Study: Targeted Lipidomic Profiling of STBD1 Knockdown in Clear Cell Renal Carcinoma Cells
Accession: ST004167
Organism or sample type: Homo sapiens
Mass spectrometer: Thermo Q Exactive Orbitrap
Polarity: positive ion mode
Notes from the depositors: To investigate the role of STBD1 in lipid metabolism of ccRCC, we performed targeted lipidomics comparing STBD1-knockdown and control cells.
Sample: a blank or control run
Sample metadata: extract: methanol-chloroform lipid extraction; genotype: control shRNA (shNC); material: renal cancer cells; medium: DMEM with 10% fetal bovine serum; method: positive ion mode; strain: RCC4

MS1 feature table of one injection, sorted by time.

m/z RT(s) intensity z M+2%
1182.268 1098 1.1e5 1 -
720.797 1098 1.1e5 1 -
734.812 1098 5.9e4 1 -
599.633 1104 4.4e4 2 -
762.844 1108 5.5e4 1 -
776.859 1108 2.7e4 - -
283.840 1117 3.5e4 - -
314.779 1117 2.3e4 - -
254.824 1119 5.3e4 - -
256.821 1121 6.4e4 - -
718.768 1136 3.4e4 - -
252.232 1136 2.8e4 - -
281.843 1137 3.7e4 - -
241.222 1137 2.9e4 - -
258.818 1141 3.3e4 - -
372.738 1159 2.5e4 - -
718.768 1167 1.1e5 2 -
1436.529 1167 5.8e4 1 52
764.575 1172 4.5e5 - -
381.298 1172 1.2e5 - -
751.563 1172 9.6e4 - -
353.267 1172 8.4e4 - -
766.582 1172 6.0e4 - -
576.419 1172 4.5e4 - -
442.401 1172 4.0e4 - -
225.209 1187 2.8e4 - -
469.405 1189 2.3e4 - -
382.301 1190 3.4e4 - -
217.045 1192 2.2e4 - -
392.796 1202 2.4e4 - -
497.424 1205 2.6e4 - -
421.353 1210 2.2e4 - -
264.853 1211 2.9e4 - -
239.225 1213 8.4e4 - -
584.474 1213 6.4e4 - -
601.472 1213 2.6e4 - -
228.105 1215 1.9e5 - -
556.443 1215 8.4e4 - -
413.267 1216 4.7e4 1 -
428.385 1216 3.8e4 1 -
272.970 1218 1.7e5 - -
266.850 1218 3.0e4 - -
411.182 1218 2.4e4 - -
294.952 1220 4.8e5 - -
250.988 1220 2.3e5 - -
685.436 1220 4.4e4 - -
410.162 1220 3.9e4 - -
402.825 1220 3.2e4 - -
400.828 1220 3.0e4 - -
335.978 1220 2.9e4 - -
262.050 1220 2.8e4 - -
752.566 1220 2.4e4 - -
541.451 1221 2.9e4 - -
324.077 1221 2.7e4 - -
335.869 1221 2.3e4 - -
338.093 1223 3.8e5 1 -
206.894 1223 5.0e4 - -
265.004 1223 4.3e4 - -
309.041 1223 4.1e4 - -
469.224 1223 4.1e4 - -
208.891 1223 3.4e4 - -
277.910 1223 3.3e4 - -
425.198 1224 2.6e5 1 -
473.265 1224 1.8e5 1 -
459.249 1224 5.1e4 1 -
345.898 1224 3.7e4 - -
467.245 1224 2.9e4 - -
686.440 1224 2.2e4 - -
216.923 1226 2.0e5 - -
437.194 1226 9.1e4 1 -
455.209 1226 5.5e4 - -
243.942 1226 4.0e4 - -
342.869 1226 3.6e4 - -
218.920 1228 7.0e4 - -
410.857 1228 6.7e4 - -
614.820 1228 5.4e4 - -
546.832 1228 5.2e4 - -
682.806 1228 5.1e4 - -
256.300 1228 4.6e4 - -
412.854 1228 3.8e4 - -
304.300 1228 3.7e4 - -
478.844 1228 3.5e4 - -
616.816 1228 3.3e4 - -
515.893 1228 2.8e4 - -
350.267 1228 2.7e4 - -
684.804 1228 2.5e4 - -
494.026 1229 5.0e5 2 -
987.043 1229 4.0e5 1 -
819.778 1229 2.3e5 1 -
420.885 1229 1.9e5 - -
732.746 1229 1.7e5 - -
352.898 1229 1.6e5 - -
692.835 1229 1.3e5 - -
488.873 1229 1.3e5 - -
624.848 1229 1.2e5 - -
365.106 1229 9.1e4 - -
295.957 1229 8.5e4 - -
490.870 1229 6.3e4 - -
750.793 1229 6.0e4 - -
354.895 1229 5.3e4 - -
310.009 1229 5.1e4 - -
261.131 1229 5.0e4 - -
422.882 1229 4.9e4 - -
242.121 1229 4.4e4 - -
558.858 1229 4.4e4 - -
514.876 1229 4.2e4 - -
694.833 1229 4.1e4 - -
465.453 1229 3.8e4 - -
830.808 1229 3.7e4 - -
385.295 1229 3.6e4 - -
762.822 1229 3.1e4 - -
229.108 1229 2.8e4 - -
379.917 1229 2.8e4 - -
1022.744 1229 2.8e4 - -
258.098 1229 2.3e4 - -
885.859 1231 5.9e5 1 -
803.783 1231 5.6e5 1 -
850.718 1231 5.0e5 1 -
679.719 1231 4.0e5 1 -
402.395 1231 3.9e5 2 -
803.819 1231 3.3e5 - -
750.756 1231 3.1e5 1 -
833.830 1231 2.9e5 1 -
965.803 1231 2.6e5 - -
825.766 1231 2.5e5 - -
836.829 1231 2.0e5 1 -
853.721 1231 1.8e5 - -
841.762 1231 1.6e5 1 -
877.856 1231 1.5e5 - -
1058.080 1231 1.4e5 1 -
551.503 1231 1.4e5 - -
787.788 1231 1.3e5 - -
512.025 1231 1.3e5 - -
772.739 1231 1.3e5 - -
294.939 1231 1.0e5 - -
556.860 1231 9.4e4 - -
760.823 1231 9.2e4 - -
266.197 1231 8.0e4 - -
763.796 1231 7.4e4 - -
968.801 1231 7.3e4 - -
242.925 1231 7.0e4 - -
378.900 1231 6.3e4 - -
446.888 1231 5.9e4 - -
447.905 1231 5.0e4 - -
777.812 1231 4.6e4 - -
344.266 1231 4.4e4 - -
786.825 1231 4.3e4 - -
299.222 1231 4.2e4 - -
305.157 1231 3.6e4 - -
583.880 1231 3.2e4 - -
254.248 1231 3.1e4 - -
221.222 1231 2.8e4 - -
516.427 1231 2.7e4 - -
270.978 1231 2.4e4 - -
362.926 1233 5.4e5 1 -
566.889 1233 3.7e5 1 -
1178.778 1233 8.0e4 - -
424.897 1233 7.7e4 - -
1032.774 1233 5.6e4 - -
1100.761 1233 5.2e4 - -
626.846 1233 4.3e4 - -
1168.750 1233 3.9e4 - -
718.838 1233 3.3e4 - -
399.309 1233 3.0e4 - -
443.335 1233 2.4e4 - -
498.902 1234 3.5e5 1 -
702.864 1234 3.2e5 1 -
634.877 1234 3.1e5 1 -
770.852 1234 3.0e5 - -
838.839 1234 2.8e5 1 -
906.827 1234 2.2e5 1 -
974.816 1234 1.7e5 - -
1042.802 1234 1.2e5 - -
1110.791 1234 1.0e5 - -
896.798 1234 8.1e4 - -
828.811 1234 7.6e4 - -
964.786 1234 6.4e4 - -
492.885 1234 5.8e4 - -
217.105 1234 5.3e4 - -
1246.767 1234 5.1e4 - -
608.878 1234 3.9e4 - -
406.255 1234 3.8e4 2 -
900.810 1234 2.7e4 - -
549.861 1234 2.2e4 - -
453.168 1236 7.4e4 1 -
232.116 1236 3.2e4 - -
898.798 1236 2.4e4 - -
844.796 1238 6.5e4 - -
912.783 1238 5.5e4 - -
1048.758 1238 5.0e4 - -
980.771 1238 4.7e4 1 -
1116.745 1238 3.5e4 - -
1184.734 1238 2.7e4 - -
766.780 1238 2.6e4 - -
834.765 1238 2.5e4 - -
300.896 1239 1.4e5 - -
504.858 1239 1.2e5 1 -
436.871 1239 1.1e5 - -
572.846 1239 1.0e5 - -
368.883 1239 9.6e4 - -
640.834 1239 8.9e4 1 -
708.821 1239 8.1e4 - -
232.908 1239 7.7e4 - -
776.809 1239 7.7e4 - -
630.805 1239 3.0e4 - -
562.818 1239 2.9e4 - -
442.827 1239 2.8e4 - -
510.815 1239 2.8e4 - -
494.829 1239 2.7e4 - -
698.792 1239 2.5e4 - -
578.803 1239 2.4e4 - -
646.791 1239 2.3e4 - -
426.842 1241 2.4e4 - -
374.839 1241 2.4e4 - -
306.852 1243 6.3e4 - -
284.870 1243 2.9e4 - -
362.866 1246 2.5e4 - -
322.887 1251 2.7e4 - -
